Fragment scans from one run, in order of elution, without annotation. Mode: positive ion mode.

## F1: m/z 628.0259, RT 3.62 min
[70.032,38]
[86.065,74]
[136.051,100]
[169.112,39]
[181.077,50]
[183.130,33]
[197.110,36]
[229.138,54]
[231.155,50]
[292.117,66]

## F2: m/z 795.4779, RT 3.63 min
[86.066,77]
[183.130,48]
[189.067,62]
[211.127,61]
[231.155,100]
[280.152,60]
[326.160,39]
[393.242,38]
[441.303,67]
[795.477,82]

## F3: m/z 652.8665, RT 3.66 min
[116.044,39]
[169.113,66]
[227.087,27]
[310.129,42]
[342.172,46]
[381.205,57]
[409.202,100]
[455.260,47]
[508.273,72]
[583.323,65]

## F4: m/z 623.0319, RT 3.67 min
[331.944,11]
[393.963,22]
[413.971,15]
[415.966,13]
[455.982,20]
[475.989,22]
[477.985,35]
[540.004,100]
[558.015,33]
[623.032,91]

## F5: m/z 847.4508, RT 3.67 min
[189.068,64]
[310.129,25]
[381.206,32]
[409.201,97]
[410.206,25]
[505.229,37]
[508.274,100]
[509.277,35]
[583.323,37]
[607.341,35]

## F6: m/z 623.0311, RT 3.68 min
[331.944,14]
[393.964,23]
[413.971,13]
[415.966,15]
[455.983,20]
[475.990,25]
[477.985,40]
[540.004,100]
[558.015,33]
[623.031,85]

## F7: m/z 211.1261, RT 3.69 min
[70.032,60]
[86.066,16]
[98.031,60]
[114.064,23]
[127.062,14]
[138.103,53]
[153.044,21]
[154.051,100]
[183.129,30]
[211.126,67]

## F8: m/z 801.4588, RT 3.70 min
[169.112,82]
[183.129,32]
[197.110,21]
[211.126,34]
[338.125,58]
[342.229,58]
[409.202,61]
[437.198,100]
[438.200,23]
[550.285,32]

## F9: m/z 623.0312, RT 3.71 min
[331.944,13]
[393.964,26]
[413.970,15]
[415.966,13]
[455.983,20]
[475.990,23]
[477.985,41]
[540.004,100]
[558.015,33]
[623.032,89]

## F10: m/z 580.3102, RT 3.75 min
[70.032,48]
[86.066,76]
[118.060,38]
[167.061,22]
[169.112,100]
[195.057,22]
[197.110,23]
[231.155,51]
[424.206,36]
[500.282,25]

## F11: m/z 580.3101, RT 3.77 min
[70.032,52]
[86.066,81]
[118.059,35]
[169.113,100]
[195.058,28]
[197.110,36]
[213.070,24]
[231.154,57]
[424.207,34]
[500.282,30]

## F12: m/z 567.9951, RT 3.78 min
[70.032,22]
[86.066,31]
[169.113,100]
[183.129,15]
[197.109,28]
[231.154,30]
[338.125,39]
[409.202,23]
[437.197,30]
[510.799,16]

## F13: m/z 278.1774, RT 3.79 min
[91.024,44]
[105.042,53]
[117.043,61]
[155.063,37]
[179.065,38]
[191.066,100]
[203.067,33]
[205.083,54]
[218.092,70]
[233.117,73]

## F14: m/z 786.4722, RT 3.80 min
[70.032,26]
[86.066,64]
[183.129,56]
[211.127,55]
[231.155,100]
[280.153,26]
[393.242,42]
[421.238,29]
[441.303,55]
[478.263,46]

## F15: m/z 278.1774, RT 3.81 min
[91.024,42]
[105.042,49]
[117.043,59]
[155.063,38]
[179.065,34]
[191.066,100]
[204.074,34]
[205.083,56]
[218.092,63]
[233.117,71]

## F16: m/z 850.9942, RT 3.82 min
[169.113,62]
[183.130,26]
[211.127,34]
[231.154,64]
[338.125,41]
[409.202,77]
[437.198,100]
[441.302,49]
[508.273,27]
[550.286,51]

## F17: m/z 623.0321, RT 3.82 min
[331.944,10]
[393.964,21]
[413.970,14]
[415.966,15]
[455.982,20]
[475.989,21]
[477.985,39]
[540.004,100]
[558.015,33]
[623.031,89]

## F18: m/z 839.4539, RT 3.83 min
[227.087,26]
[381.205,33]
[409.202,86]
[410.206,22]
[480.278,26]
[489.234,31]
[508.274,100]
[509.277,29]
[583.323,54]
[607.344,38]

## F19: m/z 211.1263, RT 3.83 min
[70.032,56]
[86.066,24]
[98.031,45]
[114.065,36]
[138.103,60]
[154.051,100]
[155.133,13]
[183.129,23]
[194.098,12]
[211.126,64]

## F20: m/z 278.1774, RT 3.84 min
[91.024,48]
[105.042,62]
[117.043,64]
[155.063,39]
[179.065,37]
[191.066,100]
[204.074,37]
[205.083,58]
[218.092,70]
[233.117,57]

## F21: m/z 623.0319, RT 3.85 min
[331.945,11]
[393.964,21]
[413.971,14]
[415.966,12]
[455.983,22]
[475.989,21]
[477.985,37]
[540.004,100]
[558.014,32]
[623.032,90]

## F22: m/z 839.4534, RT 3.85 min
[169.113,25]
[227.087,27]
[381.204,36]
[409.201,98]
[489.234,34]
[508.274,100]
[509.275,31]
[583.323,51]
[584.324,24]
[607.344,42]

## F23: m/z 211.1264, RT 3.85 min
[70.032,65]
[86.065,38]
[98.031,78]
[114.065,36]
[138.103,98]
[154.052,100]
[155.131,20]
[166.101,13]
[183.128,50]
[211.127,90]

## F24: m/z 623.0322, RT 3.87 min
[331.944,12]
[393.964,24]
[413.970,14]
[415.966,14]
[455.983,19]
[475.990,24]
[477.986,41]
[540.004,100]
[558.015,35]
[623.032,88]

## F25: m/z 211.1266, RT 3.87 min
[70.032,56]
[86.065,28]
[98.031,72]
[114.064,27]
[138.104,65]
[153.043,16]
[154.051,100]
[183.129,42]
[194.098,17]
[211.126,81]

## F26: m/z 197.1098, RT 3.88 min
[70.032,48]
[72.047,14]
[98.031,50]
[100.047,11]
[124.086,38]
[141.116,14]
[153.042,22]
[154.051,100]
[169.112,34]
[197.110,42]

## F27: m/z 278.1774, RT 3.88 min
[91.024,39]
[105.041,46]
[117.043,79]
[155.063,42]
[191.066,100]
[203.067,42]
[204.076,41]
[205.083,67]
[218.093,67]
[233.116,52]

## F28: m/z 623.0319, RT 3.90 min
[331.944,13]
[393.964,23]
[413.970,14]
[415.966,14]
[455.982,22]
[475.989,24]
[477.985,41]
[540.004,100]
[558.015,34]
[623.032,88]

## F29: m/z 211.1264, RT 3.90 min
[70.032,44]
[86.065,23]
[98.031,85]
[112.000,15]
[114.063,42]
[138.104,78]
[154.050,100]
[155.131,18]
[183.129,45]
[211.126,97]

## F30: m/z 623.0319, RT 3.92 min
[331.944,13]
[393.964,24]
[413.971,16]
[415.966,14]
[455.983,19]
[475.990,24]
[477.985,38]
[540.004,100]
[558.015,34]
[623.032,88]

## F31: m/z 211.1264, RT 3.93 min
[70.032,69]
[86.065,32]
[98.031,88]
[110.034,23]
[114.064,34]
[138.103,91]
[154.051,100]
[155.131,15]
[183.130,41]
[211.126,92]

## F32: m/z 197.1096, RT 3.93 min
[70.032,41]
[72.048,11]
[98.031,47]
[100.045,10]
[124.086,39]
[141.115,19]
[153.044,26]
[154.051,100]
[169.114,27]
[197.109,41]

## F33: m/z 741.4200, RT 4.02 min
[120.054,12]
[143.058,12]
[171.057,11]
[255.099,52]
[283.094,100]
[284.099,18]
[380.153,78]
[381.156,17]
[493.243,20]
[622.026,15]

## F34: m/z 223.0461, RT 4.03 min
[73.015,7]
[151.002,7]
[169.014,10]
[190.982,63]
[191.984,7]
[207.015,54]
[208.016,7]
[208.994,100]
[209.995,11]
[210.992,6]

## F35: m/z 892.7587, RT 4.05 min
[86.066,28]
[120.055,36]
[189.069,20]
[201.104,19]
[286.075,58]
[304.084,100]
[389.177,21]
[417.174,66]
[418.178,22]
[516.246,26]

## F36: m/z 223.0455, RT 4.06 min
[73.014,7]
[169.015,12]
[190.982,64]
[191.981,6]
[192.980,8]
[207.015,67]
[208.994,100]
[209.995,10]
[210.993,11]
[214.969,6]

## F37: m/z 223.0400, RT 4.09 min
[121.073,14]
[130.977,49]
[148.987,27]
[190.982,75]
[191.982,14]
[207.014,100]
[208.993,100]
[209.994,32]
[210.106,18]
[210.992,18]

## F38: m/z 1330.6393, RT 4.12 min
[304.084,6]
[389.177,4]
[417.174,13]
[516.244,7]
[645.287,8]
[707.321,4]
[716.325,5]
[829.413,4]
[1119.549,4]
[1330.641,100]

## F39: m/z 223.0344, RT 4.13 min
[83.984,16]
[130.976,47]
[148.991,14]
[149.073,21]
[169.017,21]
[177.071,15]
[190.981,62]
[207.014,68]
[208.994,100]
[209.999,15]

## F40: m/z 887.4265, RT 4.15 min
[159.055,21]
[177.068,17]
[229.047,26]
[286.075,62]
[304.083,100]
[389.178,29]
[417.174,64]
[418.180,15]
[516.246,31]
[716.331,16]

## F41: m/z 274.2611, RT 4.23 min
[88.045,20]
[91.025,7]
[106.059,8]
[117.044,4]
[130.976,6]
[148.991,5]
[218.092,5]
[230.228,7]
[256.249,17]
[274.261,100]

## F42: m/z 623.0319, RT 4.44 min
[331.944,13]
[393.963,24]
[413.971,16]
[415.965,14]
[455.984,21]
[475.989,25]
[477.985,41]
[540.004,100]
[558.015,34]
[623.031,87]

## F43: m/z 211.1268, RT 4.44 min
[70.031,53]
[72.011,21]
[86.066,18]
[98.031,84]
[114.065,33]
[138.104,63]
[153.044,21]
[154.051,78]
[183.129,52]
[211.127,100]

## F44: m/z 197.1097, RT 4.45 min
[70.032,32]
[72.047,12]
[98.031,51]
[100.047,11]
[124.086,39]
[141.117,11]
[153.043,11]
[154.051,100]
[169.113,28]
[197.110,23]

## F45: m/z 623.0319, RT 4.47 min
[331.944,13]
[393.963,25]
[413.971,15]
[415.966,16]
[455.984,21]
[475.990,26]
[477.985,39]
[540.004,100]
[558.015,35]
[623.032,90]

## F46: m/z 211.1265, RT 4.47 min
[70.032,62]
[86.066,36]
[98.031,66]
[114.064,38]
[127.060,17]
[138.103,90]
[154.051,100]
[155.132,26]
[183.130,39]
[211.127,95]

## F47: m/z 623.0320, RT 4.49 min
[331.944,14]
[393.964,24]
[413.971,16]
[415.966,16]
[455.983,21]
[475.990,26]
[477.986,40]
[540.004,100]
[558.015,37]
[623.031,85]

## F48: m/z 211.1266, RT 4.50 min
[70.032,56]
[86.065,22]
[98.031,89]
[114.064,26]
[138.104,71]
[153.043,16]
[154.050,100]
[155.132,17]
[183.130,34]
[211.127,90]

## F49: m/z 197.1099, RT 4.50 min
[70.032,39]
[72.048,17]
[98.030,69]
[124.088,35]
[141.114,18]
[153.043,20]
[154.051,100]
[155.055,11]
[169.113,35]
[197.109,50]

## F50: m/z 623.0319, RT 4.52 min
[331.944,13]
[393.964,24]
[413.971,16]
[415.966,15]
[455.983,19]
[475.990,24]
[477.985,39]
[540.004,100]
[558.014,33]
[623.032,80]

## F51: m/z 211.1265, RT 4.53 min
[70.032,76]
[86.065,34]
[98.030,80]
[114.065,29]
[130.976,14]
[138.103,100]
[154.052,88]
[155.132,19]
[183.129,40]
[211.126,71]

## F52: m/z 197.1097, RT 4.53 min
[70.032,37]
[72.048,20]
[98.031,51]
[100.047,11]
[124.086,45]
[141.114,12]
[153.044,14]
[154.051,100]
[169.112,22]
[197.110,28]

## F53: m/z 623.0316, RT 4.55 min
[331.944,11]
[393.964,22]
[413.971,14]
[415.967,14]
[455.982,21]
[475.989,21]
[477.986,39]
[540.004,100]
[558.015,34]
[623.031,88]

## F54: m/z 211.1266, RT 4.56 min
[70.032,73]
[86.065,31]
[98.031,92]
[114.065,31]
[138.103,51]
[153.043,25]
[154.051,100]
[155.131,18]
[183.128,44]
[211.126,79]

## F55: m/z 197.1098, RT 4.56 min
[70.032,38]
[72.047,13]
[95.020,20]
[98.031,64]
[121.003,28]
[124.086,32]
[141.115,12]
[154.052,100]
[169.112,34]
[197.110,46]

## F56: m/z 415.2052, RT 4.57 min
[91.025,4]
[107.058,12]
[119.059,100]
[120.062,14]
[130.979,3]
[135.056,12]

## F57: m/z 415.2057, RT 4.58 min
[86.067,4]
[91.025,11]
[107.058,7]
[117.044,4]
[119.059,100]
[120.063,12]
[129.077,8]
[130.976,10]
[133.040,5]
[135.056,10]

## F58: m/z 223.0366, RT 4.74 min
[98.946,14]
[130.976,33]
[148.990,20]
[151.003,15]
[190.982,86]
[191.981,29]
[196.953,12]
[207.015,100]
[208.994,88]
[210.991,20]

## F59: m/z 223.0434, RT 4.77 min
[130.975,16]
[148.989,17]
[151.000,11]
[169.014,18]
[190.982,54]
[191.982,12]
[207.014,57]
[208.995,100]
[209.993,20]
[210.992,15]

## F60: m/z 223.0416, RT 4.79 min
[98.946,15]
[130.977,31]
[148.987,12]
[151.002,14]
[167.033,10]
[190.982,79]
[192.981,12]
[196.959,14]
[207.015,85]
[208.994,100]

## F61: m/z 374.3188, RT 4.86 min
[130.976,15]
[148.989,16]
[167.001,9]
[223.031,5]
[255.218,100]
[256.221,23]
[374.317,4]

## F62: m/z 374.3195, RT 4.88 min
[130.976,19]
[148.988,15]
[167.001,10]
[223.034,10]
[225.027,3]
[255.218,100]
[256.220,32]
[374.320,6]

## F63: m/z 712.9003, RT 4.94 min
[86.066,10]
[129.076,11]
[201.103,21]
[229.101,11]
[231.066,26]
[299.246,11]
[341.260,100]
[342.265,17]
[417.136,13]
[539.463,26]

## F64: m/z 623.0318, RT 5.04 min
[331.944,13]
[393.963,25]
[413.970,17]
[415.966,15]
[455.982,20]
[475.990,25]
[477.985,40]
[540.004,100]
[558.015,36]
[623.031,88]

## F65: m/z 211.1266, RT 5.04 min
[70.032,63]
[86.066,25]
[98.031,82]
[114.064,44]
[138.103,72]
[153.041,13]
[154.051,100]
[155.130,20]
[183.129,27]
[211.125,79]

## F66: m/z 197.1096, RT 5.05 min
[70.031,40]
[72.048,12]
[98.032,65]
[100.046,15]
[124.086,48]
[141.114,13]
[153.041,14]
[154.051,100]
[169.113,32]
[197.109,37]

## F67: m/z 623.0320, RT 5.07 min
[331.944,14]
[393.964,25]
[413.970,16]
[415.965,14]
[455.983,19]
[475.991,23]
[477.985,40]
[540.004,100]
[558.015,33]
[623.031,81]

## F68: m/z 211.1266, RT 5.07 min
[70.032,63]
[86.066,30]
[98.031,100]
[114.065,36]
[138.104,94]
[153.044,11]
[154.052,89]
[155.131,12]
[183.128,55]
[211.126,85]

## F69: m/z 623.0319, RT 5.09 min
[331.944,15]
[393.964,28]
[413.970,17]
[415.966,15]
[455.983,20]
[475.991,26]
[477.985,37]
[540.004,100]
[558.015,33]
[623.032,80]

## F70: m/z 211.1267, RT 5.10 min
[70.032,100]
[86.064,22]
[98.031,84]
[114.065,29]
[138.104,74]
[153.044,12]
[154.051,76]
[166.103,13]
[183.130,29]
[211.126,71]

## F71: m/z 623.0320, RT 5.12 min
[331.944,13]
[393.964,24]
[413.971,15]
[415.967,15]
[455.983,22]
[475.990,24]
[477.986,40]
[540.004,100]
[558.015,35]
[623.031,83]

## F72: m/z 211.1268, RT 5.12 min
[70.032,57]
[86.065,21]
[98.031,100]
[114.064,55]
[138.103,75]
[153.045,11]
[154.051,68]
[155.132,12]
[183.129,45]
[211.126,72]

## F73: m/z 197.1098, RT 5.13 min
[70.031,38]
[72.047,9]
[98.031,68]
[100.046,11]
[124.085,46]
[141.114,23]
[153.044,22]
[154.051,100]
[169.113,43]
[197.109,26]

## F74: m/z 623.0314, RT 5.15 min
[331.944,13]
[393.963,25]
[413.970,14]
[415.966,15]
[455.983,20]
[475.990,23]
[477.985,40]
[540.004,100]
[558.015,33]
[623.031,87]

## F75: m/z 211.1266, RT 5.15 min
[70.032,83]
[86.066,34]
[98.031,91]
[114.063,39]
[138.103,80]
[139.106,14]
[154.051,100]
[155.132,20]
[183.129,36]
[211.126,94]

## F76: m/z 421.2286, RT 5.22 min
[112.964,17]
[130.976,100]
[146.960,14]
[148.988,74]
[167.000,19]
[321.130,20]
[331.950,22]
[393.962,15]
[419.175,43]
[421.226,17]

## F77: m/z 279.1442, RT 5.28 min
[121.003,11]
[130.976,8]
[149.000,100]
[150.006,6]
[178.060,5]
[182.977,5]
[191.067,10]
[205.080,5]
[218.089,5]
[279.143,12]

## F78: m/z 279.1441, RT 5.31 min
[117.044,8]
[121.001,7]
[130.977,8]
[141.049,7]
[149.000,100]
[150.006,17]
[191.066,12]
[205.078,7]
[218.094,12]
[234.119,7]

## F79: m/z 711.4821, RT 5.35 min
[111.089,6]
[207.192,5]
[231.065,6]
[297.229,5]
[299.246,12]
[341.259,100]
[342.263,28]
[343.269,5]
[539.464,10]
[540.467,6]

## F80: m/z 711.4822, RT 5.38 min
[95.055,4]
[137.108,4]
[231.063,5]
[286.129,4]
[297.228,4]
[299.248,18]
[341.260,100]
[342.265,19]
[539.466,6]
[540.469,5]

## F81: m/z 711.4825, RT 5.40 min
[95.056,3]
[109.073,3]
[201.104,4]
[286.127,4]
[297.229,4]
[299.248,20]
[341.260,100]
[342.263,23]
[343.263,4]
[539.463,8]

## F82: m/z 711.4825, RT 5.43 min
[95.057,3]
[109.074,5]
[111.089,4]
[231.064,3]
[299.249,18]
[300.249,3]
[341.259,100]
[342.263,23]
[539.460,9]
[540.469,4]

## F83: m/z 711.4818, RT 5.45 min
[95.055,5]
[201.105,5]
[207.194,4]
[225.205,4]
[286.129,4]
[299.247,15]
[300.250,5]
[341.259,100]
[342.261,26]
[539.467,6]

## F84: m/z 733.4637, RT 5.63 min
[115.010,13]
[194.984,100]
[341.258,36]
[363.246,21]
[364.244,11]
[521.457,11]
[561.448,52]
[562.450,17]
[644.010,47]
[733.466,43]

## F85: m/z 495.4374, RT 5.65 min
[95.055,12]
[109.072,11]
[251.032,38]
[307.101,42]
[308.098,21]
[363.165,54]
[364.167,31]
[441.213,100]
[442.215,26]
[495.435,12]

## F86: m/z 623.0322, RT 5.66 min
[331.944,14]
[393.964,24]
[413.971,16]
[415.966,13]
[455.983,20]
[475.989,23]
[477.986,39]
[540.004,100]
[558.015,31]
[623.032,85]

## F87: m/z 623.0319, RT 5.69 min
[331.945,12]
[393.964,25]
[413.970,14]
[415.966,16]
[455.982,20]
[475.989,24]
[477.985,40]
[540.004,100]
[558.015,35]
[623.031,88]

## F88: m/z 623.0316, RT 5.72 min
[331.944,12]
[393.964,21]
[413.970,16]
[415.966,15]
[455.983,18]
[475.990,24]
[477.985,37]
[540.004,100]
[558.014,30]
[623.032,86]

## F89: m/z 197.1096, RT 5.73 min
[70.031,34]
[72.048,19]
[98.031,45]
[100.046,9]
[111.999,8]
[124.086,33]
[153.042,11]
[154.051,100]
[169.112,18]
[197.109,38]

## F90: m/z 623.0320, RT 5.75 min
[331.943,13]
[393.964,23]
[413.971,14]
[415.966,14]
[455.983,20]
[475.990,24]
[477.985,38]
[540.004,100]
[558.015,33]
[623.031,90]

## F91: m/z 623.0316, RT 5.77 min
[331.944,13]
[393.964,24]
[413.970,14]
[415.966,14]
[455.983,20]
[475.990,21]
[477.986,38]
[540.004,100]
[558.015,33]
[623.031,89]

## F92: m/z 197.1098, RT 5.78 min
[70.032,42]
[72.047,13]
[98.031,69]
[100.048,14]
[124.087,43]
[141.115,10]
[153.043,21]
[154.051,100]
[169.113,17]
[197.109,25]

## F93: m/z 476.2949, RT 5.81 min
[251.033,100]
[252.036,9]
[299.049,4]
[307.098,90]
[308.101,12]
[363.163,59]
[364.169,9]
[420.230,6]
[474.278,17]
[476.294,79]

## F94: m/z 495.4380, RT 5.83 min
[95.057,29]
[109.074,66]
[123.091,44]
[207.192,27]
[251.032,28]
[307.097,32]
[363.161,55]
[441.210,81]
[442.215,30]
[495.437,100]

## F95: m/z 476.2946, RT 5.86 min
[251.032,100]
[252.036,10]
[307.098,75]
[308.103,9]
[363.164,60]
[364.167,11]
[419.229,4]
[420.227,8]
[474.279,30]
[476.294,79]

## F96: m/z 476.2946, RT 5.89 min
[251.032,100]
[252.036,19]
[307.099,78]
[308.102,12]
[363.164,57]
[364.165,10]
[365.168,3]
[474.280,24]
[476.293,14]

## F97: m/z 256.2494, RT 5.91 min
[88.045,14]
[102.062,11]
[116.079,2]
[130.099,4]
[149.109,2]
[158.131,2]
[200.184,2]
[214.204,3]
[256.248,100]

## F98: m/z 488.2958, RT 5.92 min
[363.164,1]
[376.169,2]
[432.230,10]
[433.233,4]
[488.295,100]

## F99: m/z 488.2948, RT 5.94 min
[149.071,1]
[264.108,2]
[358.154,1]
[376.166,1]
[379.158,1]
[432.232,10]
[433.232,4]
[434.249,1]
[435.239,1]
[488.295,100]

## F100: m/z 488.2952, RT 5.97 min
[267.030,2]
[271.099,1]
[323.092,1]
[358.150,1]
[432.230,9]
[433.232,3]
[434.243,1]
[488.294,100]

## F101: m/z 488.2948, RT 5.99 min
[211.127,7]
[267.030,8]
[323.091,10]
[379.169,8]
[432.226,12]
[433.232,10]
[488.292,100]

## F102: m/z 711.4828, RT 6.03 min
[95.057,4]
[109.073,4]
[198.955,10]
[297.228,4]
[299.247,13]
[300.252,5]
[341.259,100]
[342.262,24]
[539.463,8]
[540.466,5]

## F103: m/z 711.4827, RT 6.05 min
[95.056,5]
[198.956,9]
[299.247,16]
[327.243,3]
[341.259,100]
[342.263,27]
[343.266,5]
[537.488,4]
[539.466,10]
[540.462,4]

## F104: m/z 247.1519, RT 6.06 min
[70.031,7]
[98.032,15]
[107.033,11]
[120.055,26]
[124.061,100]
[125.065,7]
[148.064,29]
[153.043,7]
[154.050,25]
[165.093,17]

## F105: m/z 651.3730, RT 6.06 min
[95.058,2]
[341.259,3]
[481.424,10]
[482.426,4]
[523.461,3]
[595.312,9]
[651.373,100]

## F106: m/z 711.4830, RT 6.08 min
[117.030,3]
[137.109,3]
[198.958,8]
[225.206,3]
[299.248,13]
[341.259,100]
[342.263,35]
[537.487,4]
[539.462,14]
[540.462,3]

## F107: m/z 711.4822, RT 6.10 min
[97.070,4]
[109.073,4]
[137.108,3]
[198.954,7]
[297.229,5]
[299.247,15]
[341.259,100]
[342.262,17]
[343.264,4]
[539.466,6]

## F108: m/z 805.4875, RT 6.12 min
[283.007,100]
[284.009,7]
[523.469,18]
[524.475,9]
[545.450,4]
[805.487,12]

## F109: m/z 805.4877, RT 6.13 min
[264.997,3]
[283.006,100]
[284.011,7]
[523.469,19]
[524.473,10]
[805.488,14]

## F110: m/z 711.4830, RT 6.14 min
[95.056,5]
[109.073,5]
[137.108,4]
[198.956,6]
[297.230,5]
[299.247,16]
[300.251,4]
[341.259,100]
[342.262,27]
[539.464,8]

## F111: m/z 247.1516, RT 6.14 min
[98.030,22]
[107.032,5]
[120.055,18]
[124.061,100]
[125.065,10]
[148.065,18]
[149.065,8]
[154.051,30]
[165.090,14]
[181.080,5]

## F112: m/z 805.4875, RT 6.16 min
[283.007,100]
[284.009,8]
[523.469,21]
[524.472,8]
[805.487,11]

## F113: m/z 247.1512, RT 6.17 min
[98.031,11]
[107.031,9]
[120.055,24]
[124.061,100]
[125.047,6]
[148.063,31]
[153.043,10]
[154.051,14]
[165.092,14]
[189.094,5]

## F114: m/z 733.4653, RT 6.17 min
[194.984,100]
[341.259,32]
[342.263,9]
[363.241,30]
[561.450,51]
[562.453,17]
[565.520,9]
[579.457,11]
[644.013,16]
[733.464,47]

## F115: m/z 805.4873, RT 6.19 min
[283.006,100]
[284.010,8]
[523.471,22]
[524.474,8]
[545.452,3]
[805.489,14]

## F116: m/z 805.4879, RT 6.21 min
[283.007,100]
[284.011,7]
[523.470,20]
[524.474,9]
[805.485,16]

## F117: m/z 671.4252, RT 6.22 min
[109.073,4]
[360.207,57]
[361.211,18]
[407.234,62]
[408.237,19]
[409.234,4]
[495.435,9]
[496.442,32]
[497.439,6]
[671.424,100]

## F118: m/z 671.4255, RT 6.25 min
[360.206,97]
[361.209,22]
[375.186,5]
[407.234,96]
[408.238,27]
[450.262,8]
[495.439,11]
[496.441,34]
[497.447,8]
[671.426,100]

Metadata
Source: Micrococcus sp.
MS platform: impact HD
This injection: material: culture extract of skin isolate; medium: TSB; setting: human skin isolate; extract: SPE HLB, 100% MeOH elution
Data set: Human Skin Microbiome Isolates
